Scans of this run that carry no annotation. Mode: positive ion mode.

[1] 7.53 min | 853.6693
[853.669, 100]|[794.595, 14]|[670.610, 11]|[795.630, 2]|[836.603, 2]|[850.938, 2]
[794.523, 1]|[736.552, 1]|[795.670, 1]|[793.499, 1]|[669.605, 1]|[184.073, 1]

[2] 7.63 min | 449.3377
[419.312, 100]|[449.341, 61]|[162.948, 29]|[410.313, 29]|[222.018, 19]|[59.062, 18]
[262.251, 12]|[398.187, 10]|[222.038, 9]|[59.066, 8]|[184.074, 7]|[262.281, 6]
[59.070, 6]|[410.294, 5]

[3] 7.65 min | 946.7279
[946.727, 100]|[928.709, 87]|[604.607, 86]|[264.275, 12]|[928.738, 9]|[763.622, 4]
[759.594, 4]|[502.366, 3]

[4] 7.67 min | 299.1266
[187.002, 100]|[130.938, 93]|[299.124, 60]|[96.952, 32]|[243.076, 27]|[57.077, 9]
[282.147, 6]|[243.052, 5]|[153.015, 5]|[57.070, 5]

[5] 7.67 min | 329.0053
[98.985, 100]|[329.006, 85]|[174.992, 39]|[253.002, 28]|[250.997, 23]|[176.987, 19]
[80.974, 4]

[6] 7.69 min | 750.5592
[750.565, 100]|[184.071, 12]|[88.113, 7]|[185.076, 4]|[626.581, 2]|[186.077, 2]
[124.999, 1]

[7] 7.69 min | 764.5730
[579.537, 100]|[184.073, 63]|[185.078, 17]|[663.449, 13]|[102.129, 9]|[607.403, 7]
[340.277, 6]|[495.284, 5]|[663.485, 5]|[551.321, 4]|[551.364, 4]|[579.576, 3]

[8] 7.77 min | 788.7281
[184.073, 100]|[185.076, 26]|[770.661, 10]|[786.155, 7]|[125.000, 4]

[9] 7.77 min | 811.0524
[751.580, 100]|[627.586, 54]|[184.074, 24]|[808.072, 9]|[792.671, 8]|[750.593, 8]
[626.585, 6]|[628.591, 5]|[750.544, 4]|[264.272, 3]|[792.694, 3]|[630.611, 2]
[799.863, 2]|[788.671, 2]

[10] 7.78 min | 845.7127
[787.666, 100]|[845.703, 29]|[184.074, 15]

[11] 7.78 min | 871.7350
[813.687, 100]|[184.073, 20]|[871.732, 19]

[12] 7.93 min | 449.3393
[449.340, 100]|[59.063, 39]|[419.315, 14]|[289.199, 12]|[85.105, 3]

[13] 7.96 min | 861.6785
[861.676, 100]|[802.606, 14]|[678.610, 12]|[831.642, 3]|[835.664, 1]|[802.568, 1]
[824.650, 1]|[801.590, 1]|[835.640, 1]|[638.604, 1]|[780.596, 1]|[802.529, 1]
[146.981, 1]

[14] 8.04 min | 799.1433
[184.076, 100]|[780.663, 62]|[618.619, 56]|[781.678, 48]|[264.264, 30]|[780.636, 24]
[618.595, 21]|[264.281, 21]|[125.001, 16]|[575.501, 14]|[86.096, 11]|[781.651, 8]

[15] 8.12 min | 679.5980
[679.595, 100]|[382.304, 15]|[383.329, 10]|[384.329, 8]|[59.066, 8]|[379.289, 7]
[59.060, 7]|[490.403, 6]|[381.303, 5]|[602.603, 4]|[492.414, 4]|[408.315, 3]
[574.480, 2]|[243.209, 2]

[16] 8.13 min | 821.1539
[821.157, 100]|[791.623, 6]|[762.587, 5]|[819.031, 4]|[600.604, 3]|[601.611, 3]
[618.612, 3]|[619.628, 2]|[762.559, 2]|[818.024, 2]|[780.564, 2]|[637.625, 2]
[638.595, 2]|[818.585, 2]

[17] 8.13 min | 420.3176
[420.323, 100]|[411.313, 33]|[162.942, 26]|[107.051, 25]|[264.277, 24]|[149.027, 21]
[367.328, 21]|[150.031, 20]|[325.042, 16]|[149.060, 16]|[266.967, 13]|[57.075, 12]
[385.332, 11]|[355.088, 10]

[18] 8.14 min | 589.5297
[589.536, 100]|[59.063, 16]|[221.110, 2]|[95.082, 1]|[221.124, 1]

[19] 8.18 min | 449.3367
[59.062, 100]|[449.334, 60]|[420.309, 13]|[419.342, 9]|[127.088, 7]|[162.948, 5]
[431.386, 4]|[419.323, 4]

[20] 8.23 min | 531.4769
[419.359, 100]|[531.470, 91]|[149.058, 79]|[475.414, 74]|[107.049, 38]|[167.071, 36]
[219.184, 20]|[205.117, 18]|[516.450, 17]|[163.109, 17]|[489.480, 14]|[397.319, 12]
[475.434, 11]|[448.177, 6]

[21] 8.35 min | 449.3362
[449.341, 100]|[59.063, 46]|[419.334, 11]|[410.327, 7]|[306.188, 3]|[102.131, 2]

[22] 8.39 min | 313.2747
[149.023, 100]|[313.275, 83]|[91.055, 75]|[205.084, 23]|[239.071, 4]|[121.030, 4]
[71.086, 2]|[57.072, 2]|[296.265, 2]|[296.166, 2]|[95.086, 2]

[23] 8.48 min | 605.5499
[605.554, 100]|[264.269, 15]|[265.272, 12]|[587.587, 4]|[236.238, 4]|[237.241, 3]
[587.614, 2]|[282.278, 2]|[575.602, 2]|[283.286, 2]|[250.259, 1]|[603.611, 1]
[251.258, 1]|[252.268, 1]

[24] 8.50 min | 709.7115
[709.721, 100]|[604.605, 52]|[88.110, 26]|[632.645, 14]|[674.545, 11]|[692.470, 8]
[236.267, 2]

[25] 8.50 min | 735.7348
[735.724, 100]|[88.115, 29]|[630.629, 22]|[184.076, 22]|[282.281, 14]|[339.293, 12]
[718.520, 11]|[264.263, 8]|[718.577, 4]|[185.073, 3]|[630.598, 2]

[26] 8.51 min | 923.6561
[923.664, 100]|[838.687, 66]|[779.616, 16]|[841.614, 5]|[900.685, 5]|[864.601, 3]
[851.705, 3]|[837.676, 3]|[655.623, 3]|[778.574, 3]|[894.149, 2]|[655.601, 2]
[865.709, 2]|[841.729, 2]

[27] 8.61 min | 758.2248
[758.220, 100]|[281.051, 13]|[184.072, 13]|[503.106, 11]|[429.088, 8]|[341.017, 6]
[355.069, 4]|[415.037, 4]|[221.084, 3]|[147.065, 2]|[207.031, 1]|[326.965, 1]
[755.788, 1]|[266.999, 1]

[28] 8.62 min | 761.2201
[761.221, 100]|[184.072, 19]|[281.049, 5]|[506.102, 4]|[283.050, 4]|[282.051, 3]
[505.102, 3]|[185.076, 3]|[344.022, 2]|[341.014, 2]|[357.071, 2]|[504.094, 2]
[430.089, 2]|[284.046, 2]

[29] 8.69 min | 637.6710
[619.621, 100]|[264.268, 22]|[265.271, 17]|[601.610, 11]|[250.253, 4]|[251.255, 3]
[282.278, 3]|[589.609, 3]|[283.283, 3]

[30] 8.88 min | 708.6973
[708.695, 100]|[411.346, 73]|[491.408, 40]|[463.378, 33]|[519.441, 31]|[547.472, 31]
[409.333, 24]|[435.348, 15]|[521.461, 12]|[575.504, 12]|[437.365, 11]|[59.063, 10]
[465.393, 8]|[493.432, 4]

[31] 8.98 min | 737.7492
[737.752, 100]|[702.574, 80]|[579.538, 40]|[632.630, 38]|[720.607, 36]|[684.566, 28]
[88.113, 25]|[432.288, 23]|[720.520, 20]|[431.277, 17]|[437.357, 17]|[178.998, 13]
[439.383, 12]|[547.449, 9]

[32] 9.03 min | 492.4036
[102.128, 100]|[492.404, 53]|[363.172, 23]|[419.237, 18]|[475.294, 16]|[307.108, 11]
[251.043, 7]|[391.289, 5]|[149.021, 3]

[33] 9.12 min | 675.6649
[640.629, 100]|[360.352, 20]|[675.663, 15]|[658.641, 2]

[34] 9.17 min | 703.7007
[703.691, 100]|[184.073, 41]|[685.557, 12]|[335.215, 6]|[615.483, 6]|[686.584, 3]
[640.626, 3]|[317.216, 3]|[701.315, 2]|[685.592, 2]|[685.607, 2]|[632.474, 2]
[247.130, 2]|[686.015, 2]

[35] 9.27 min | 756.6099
[756.608, 100]|[696.587, 31]|[337.241, 18]|[397.291, 2]|[184.074, 1]|[416.313, 1]
[636.527, 1]|[355.254, 1]

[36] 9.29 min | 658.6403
[640.629, 100]|[658.649, 28]|[360.354, 15]

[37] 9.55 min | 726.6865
[467.408, 100]|[481.425, 85]|[509.456, 77]|[453.395, 73]|[537.488, 67]|[439.378, 20]
[495.440, 16]|[523.473, 10]|[88.113, 2]|[155.145, 2]

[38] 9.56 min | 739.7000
[466.396, 100]|[440.382, 58]|[465.394, 53]|[439.378, 38]|[578.522, 37]|[494.427, 32]
[550.491, 28]|[552.507, 27]|[493.427, 16]|[468.411, 14]|[524.474, 12]|[522.462, 10]
[467.407, 9]|[438.365, 9]

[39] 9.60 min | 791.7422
[494.429, 100]|[493.425, 63]|[602.521, 56]|[574.492, 47]|[492.413, 47]|[546.459, 43]
[520.445, 43]|[548.475, 37]|[774.670, 28]|[491.409, 27]|[519.440, 21]|[601.518, 18]
[545.457, 18]|[547.472, 16]

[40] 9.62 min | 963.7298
[963.726, 100]|[655.494, 12]|[291.232, 10]|[347.256, 3]|[960.652, 1]|[165.128, 1]

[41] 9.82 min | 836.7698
[836.760, 100]|[88.113, 20]|[577.517, 18]|[549.489, 11]|[575.502, 7]|[523.469, 4]
[551.498, 2]|[563.472, 2]|[594.457, 2]|[834.084, 2]|[834.064, 1]|[521.460, 1]
[184.073, 1]|[591.529, 1]

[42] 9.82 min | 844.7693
[547.470, 100]|[827.706, 58]|[599.499, 58]|[573.485, 54]|[549.482, 28]|[545.453, 20]
[571.469, 13]|[551.494, 12]|[601.520, 12]|[522.459, 12]|[550.490, 11]|[548.477, 10]
[523.464, 10]|[598.492, 9]

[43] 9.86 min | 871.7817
[574.490, 100]|[854.723, 91]|[573.483, 55]|[600.505, 55]|[576.503, 38]|[575.495, 32]
[599.498, 27]|[598.488, 26]|[597.478, 20]|[577.515, 18]|[572.470, 15]|[578.516, 11]
[836.721, 9]|[602.523, 7]

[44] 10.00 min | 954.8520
[954.841, 100]|[102.129, 19]|[937.766, 2]|[937.726, 1]|[847.539, 1]

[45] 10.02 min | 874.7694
[874.766, 100]|[857.731, 15]|[576.496, 11]|[577.508, 10]|[575.494, 7]|[600.496, 6]
[601.508, 6]|[578.516, 5]|[599.493, 4]|[574.487, 4]|[602.518, 3]|[603.519, 3]
[579.510, 3]|[839.715, 1]

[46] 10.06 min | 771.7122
[771.714, 100]|[497.445, 21]|[498.448, 19]|[525.477, 14]|[526.480, 14]|[496.448, 13]
[553.506, 9]|[554.512, 7]|[524.476, 7]|[495.440, 7]|[469.419, 4]|[552.510, 4]
[582.540, 3]|[470.418, 3]

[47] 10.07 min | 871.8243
[576.505, 100]|[854.729, 89]|[598.490, 84]|[574.489, 64]|[575.501, 60]|[597.486, 40]
[573.486, 36]|[578.520, 21]|[600.505, 20]|[572.474, 18]|[550.490, 18]|[836.718, 15]
[577.516, 11]|[549.486, 11]

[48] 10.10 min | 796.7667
[523.464, 100]|[522.459, 84]|[551.494, 74]|[496.443, 74]|[497.446, 68]|[579.524, 54]
[550.490, 54]|[495.437, 34]|[578.520, 33]|[525.479, 29]|[524.474, 27]|[521.456, 25]
[549.485, 15]|[553.507, 15]

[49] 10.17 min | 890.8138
[890.808, 100]|[577.519, 13]|[579.535, 11]|[88.114, 10]|[873.759, 3]|[873.727, 2]
[603.531, 2]|[575.508, 2]|[855.756, 1]|[603.553, 1]|[591.514, 1]|[264.267, 1]
[590.497, 1]|[605.559, 1]

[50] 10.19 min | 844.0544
[825.729, 100]|[825.846, 10]|[544.529, 8]

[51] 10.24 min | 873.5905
[856.744, 100]|[576.504, 99]|[600.505, 97]|[575.501, 76]|[599.501, 67]|[574.490, 57]
[578.520, 54]|[573.487, 37]|[577.517, 36]|[602.520, 30]|[838.735, 18]|[601.518, 15]
[870.985, 9]|[261.221, 8]

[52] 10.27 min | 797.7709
[524.476, 100]|[552.507, 62]|[523.472, 59]|[551.504, 28]|[496.443, 7]|[580.538, 4]
[495.440, 4]

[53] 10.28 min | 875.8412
[576.506, 100]|[602.522, 98]|[578.521, 83]|[575.503, 58]|[601.518, 51]|[577.518, 49]
[858.760, 29]|[604.537, 19]|[603.534, 9]|[579.524, 7]|[580.526, 5]|[840.743, 5]
[872.994, 4]|[600.504, 4]

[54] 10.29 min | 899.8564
[882.761, 100]|[602.521, 92]|[600.506, 90]|[601.518, 56]|[604.537, 55]|[599.503, 55]
[626.522, 37]|[603.534, 30]|[576.506, 26]|[578.521, 20]|[625.518, 17]|[864.750, 16]
[575.503, 15]|[598.490, 13]

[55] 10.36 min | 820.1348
[523.469, 100]|[521.461, 86]|[575.506, 45]|[547.480, 29]

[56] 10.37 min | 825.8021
[552.499, 100]|[551.492, 95]|[525.477, 54]|[579.523, 44]|[580.529, 44]|[550.491, 40]
[526.480, 39]|[524.472, 37]|[553.506, 18]|[523.468, 14]|[578.523, 13]|[554.515, 13]
[549.485, 9]|[608.566, 7]

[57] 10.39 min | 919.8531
[919.849, 100]|[614.894, 88]|[613.889, 44]|[615.897, 29]|[88.113, 18]|[612.886, 3]
[89.116, 2]

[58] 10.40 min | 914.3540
[610.872, 100]|[609.866, 85]|[611.878, 71]|[612.882, 45]|[613.891, 18]|[608.859, 8]

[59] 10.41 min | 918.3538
[613.890, 100]|[918.349, 87]|[614.896, 23]|[612.885, 23]|[915.416, 3]

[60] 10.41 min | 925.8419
[604.537, 100]|[603.533, 54]|[908.778, 48]|[626.520, 28]|[624.507, 25]|[628.534, 22]
[578.522, 18]|[625.517, 13]|[577.516, 12]|[623.500, 12]|[627.530, 11]|[652.537, 10]
[287.236, 9]|[203.178, 7]

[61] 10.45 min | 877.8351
[578.522, 100]|[604.536, 72]|[577.517, 61]|[603.531, 42]|[579.525, 16]|[580.528, 14]
[576.505, 12]|[860.772, 10]|[602.522, 7]|[575.500, 4]|[875.003, 2]|[605.546, 2]
[606.548, 2]

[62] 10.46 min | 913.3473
[609.865, 100]|[608.859, 90]|[610.872, 70]|[611.880, 48]|[612.887, 29]|[592.542, 21]
[591.530, 18]|[603.531, 15]|[601.518, 14]|[613.891, 11]|[626.528, 9]|[599.500, 8]
[895.867, 6]|[577.518, 6]

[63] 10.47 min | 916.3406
[916.339, 100]|[611.878, 41]|[612.884, 39]|[613.891, 15]|[610.874, 4]|[614.892, 2]

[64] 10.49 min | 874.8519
[577.518, 100]|[601.518, 97]|[575.502, 85]|[857.760, 17]|[551.503, 16]|[579.533, 16]
[603.533, 13]|[573.487, 12]|[313.274, 6]|[839.750, 4]|[263.237, 4]|[339.289, 3]
[871.988, 2]

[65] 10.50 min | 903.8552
[604.538, 100]|[603.532, 56]|[602.519, 14]|[886.790, 13]|[606.548, 13]|[605.544, 11]
[601.516, 7]|[630.543, 6]|[629.544, 4]|[578.521, 3]

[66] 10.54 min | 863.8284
[590.520, 100]|[564.504, 100]|[566.518, 66]|[578.518, 53]|[563.503, 52]|[576.504, 49]
[589.516, 48]|[604.533, 33]|[565.516, 29]|[577.517, 21]|[575.501, 20]|[562.483, 18]
[592.530, 15]|[606.550, 14]

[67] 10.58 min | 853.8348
[579.526, 100]|[580.528, 86]|[553.510, 60]|[578.522, 51]|[554.512, 47]|[552.504, 40]
[551.500, 14]|[577.518, 11]|[608.560, 5]|[607.557, 4]|[550.492, 4]|[836.765, 3]
[851.078, 3]|[581.540, 3]

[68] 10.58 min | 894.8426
[894.841, 100]|[577.514, 94]|[603.531, 85]|[579.528, 27]|[575.500, 21]|[88.113, 20]
[578.537, 20]|[876.795, 19]|[605.532, 16]|[551.487, 12]|[859.753, 12]|[579.088, 10]
[265.248, 10]|[339.288, 7]

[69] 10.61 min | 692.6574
[370.354, 100]|[371.358, 67]|[369.351, 49]|[675.589, 3]|[161.132, 3]|[147.116, 2]

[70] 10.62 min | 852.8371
[579.525, 100]|[578.520, 72]|[553.508, 50]|[552.505, 50]|[551.498, 32]|[577.515, 20]
[607.556, 8]|[550.486, 7]|[581.540, 4]|[523.469, 4]|[580.539, 3]|[606.550, 3]
[835.762, 2]|[549.484, 2]

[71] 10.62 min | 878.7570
[579.523, 100]|[578.519, 93]|[605.539, 86]|[604.536, 75]|[577.514, 56]|[603.533, 25]
[576.505, 22]|[581.538, 22]|[580.535, 21]|[861.778, 11]|[575.501, 6]|[875.997, 5]
[607.556, 4]|[606.551, 3]

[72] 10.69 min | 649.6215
[369.351, 100]|[361.310, 70]|[373.309, 47]|[347.295, 11]|[387.326, 11]|[441.371, 8]
[81.071, 7]|[301.290, 7]|[333.280, 6]|[287.274, 6]|[243.208, 6]|[355.338, 6]
[313.290, 5]|[175.148, 4]

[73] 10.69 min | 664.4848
[369.352, 100]|[664.480, 43]|[552.341, 33]|[629.543, 24]|[647.587, 18]|[629.515, 18]
[243.207, 17]|[149.131, 12]|[165.169, 9]|[147.115, 9]|[257.217, 4]

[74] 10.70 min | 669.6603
[371.359, 100]|[370.355, 80]|[372.362, 46]|[369.352, 24]|[162.135, 2]|[147.116, 2]
[161.132, 2]|[148.119, 2]

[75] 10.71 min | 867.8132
[867.810, 100]|[580.535, 28]|[579.530, 15]|[594.550, 11]|[593.541, 10]|[566.518, 6]
[567.523, 6]|[568.528, 5]|[565.515, 4]|[552.508, 4]|[592.533, 3]|[608.562, 3]
[607.561, 2]|[551.503, 2]

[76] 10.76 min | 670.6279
[371.359, 100]|[670.632, 79]|[372.361, 76]|[370.357, 56]|[369.352, 28]|[373.366, 27]
[204.182, 6]|[162.136, 6]|[245.216, 6]|[316.297, 6]|[653.593, 5]|[135.113, 3]
[177.159, 3]|[274.268, 3]

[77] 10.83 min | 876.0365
[602.524, 100]|[576.507, 92]|[578.523, 61]|[601.521, 41]|[575.504, 38]|[577.519, 31]
[579.526, 22]|[577.551, 17]|[858.747, 13]|[551.519, 10]|[858.793, 8]|[604.560, 6]
[602.562, 5]|[840.721, 5]

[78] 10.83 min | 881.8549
[608.564, 100]|[607.557, 74]|[580.531, 63]|[579.526, 55]|[581.540, 45]|[552.504, 40]
[582.541, 37]|[551.498, 24]|[606.549, 23]|[578.519, 23]|[577.518, 9]|[605.547, 8]
[636.598, 4]|[864.799, 3]

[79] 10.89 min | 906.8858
[607.560, 100]|[605.545, 90]|[606.552, 47]|[577.518, 46]|[633.579, 45]|[604.537, 42]
[609.572, 14]|[603.534, 11]|[608.568, 10]|[889.818, 5]|[579.528, 5]|[632.569, 4]
[578.522, 2]|[903.949, 2]

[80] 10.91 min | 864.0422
[590.558, 100]|[564.545, 83]|[563.545, 54]|[589.554, 32]|[846.799, 18]|[578.516, 12]
[577.542, 11]|[846.768, 9]|[592.563, 7]|[578.489, 6]|[604.544, 5]|[578.537, 5]
[562.747, 5]|[577.502, 4]

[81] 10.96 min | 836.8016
[563.539, 100]|[537.521, 69]|[836.802, 37]|[819.773, 19]|[577.521, 18]|[591.572, 8]
[551.494, 8]|[184.071, 4]|[819.751, 3]|[565.573, 3]|[591.543, 3]|[535.496, 3]
[579.535, 2]

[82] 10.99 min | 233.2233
[233.226, 100]|[149.131, 27]|[151.152, 18]|[172.991, 17]|[163.152, 9]|[154.981, 9]
[177.163, 9]|[216.055, 6]|[79.061, 6]|[121.110, 5]|[174.114, 5]|[216.122, 5]
[172.973, 4]|[81.073, 4]

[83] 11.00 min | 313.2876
[149.022, 100]|[91.054, 78]|[313.287, 69]|[205.086, 24]|[296.198, 5]|[149.134, 5]
[145.100, 4]|[269.035, 4]|[239.072, 4]|[159.122, 3]|[177.162, 3]|[65.041, 3]
[201.158, 2]|[295.230, 2]

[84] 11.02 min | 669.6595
[370.355, 100]|[369.351, 70]|[161.133, 3]|[147.117, 3]

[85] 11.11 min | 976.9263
[976.922, 100]|[88.115, 4]|[100.113, 2]|[959.846, 2]|[937.793, 1]|[677.650, 1]
[678.665, 1]|[923.972, 1]|[697.646, 1]

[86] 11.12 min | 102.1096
[60.048, 100]|[60.084, 27]|[58.068, 12]|[74.099, 8]|[72.083, 2]

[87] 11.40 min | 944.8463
[944.847, 100]|[647.574, 58]|[645.627, 22]|[671.635, 9]|[623.567, 7]|[645.551, 4]
[927.882, 4]|[927.977, 4]|[647.663, 3]|[927.833, 2]|[441.380, 2]|[647.636, 2]
[623.601, 2]|[603.533, 2]

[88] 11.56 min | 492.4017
[102.128, 100]|[492.407, 45]|[475.296, 18]|[363.172, 15]|[419.230, 8]|[307.111, 5]
[251.046, 4]|[391.278, 3]|[60.084, 3]

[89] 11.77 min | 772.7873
[772.792, 100]|[755.762, 84]|[475.524, 38]|[492.546, 6]|[279.231, 5]|[184.072, 4]
[298.272, 3]|[657.675, 3]|[571.626, 2]|[125.132, 2]|[97.104, 2]|[111.116, 2]
[531.510, 2]|[517.492, 2]

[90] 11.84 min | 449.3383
[59.063, 100]|[127.087, 3]

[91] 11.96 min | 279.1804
[98.976, 100]|[149.023, 97]|[159.032, 63]|[158.996, 42]|[201.046, 38]|[219.054, 18]
[219.091, 16]|[205.086, 8]|[121.029, 5]|[173.051, 3]|[167.033, 2]|[54.989, 2]
[219.019, 2]

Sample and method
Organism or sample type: Homo sapiens
Study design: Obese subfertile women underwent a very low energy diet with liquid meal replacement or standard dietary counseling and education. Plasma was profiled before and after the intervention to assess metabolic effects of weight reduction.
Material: plasma
Title: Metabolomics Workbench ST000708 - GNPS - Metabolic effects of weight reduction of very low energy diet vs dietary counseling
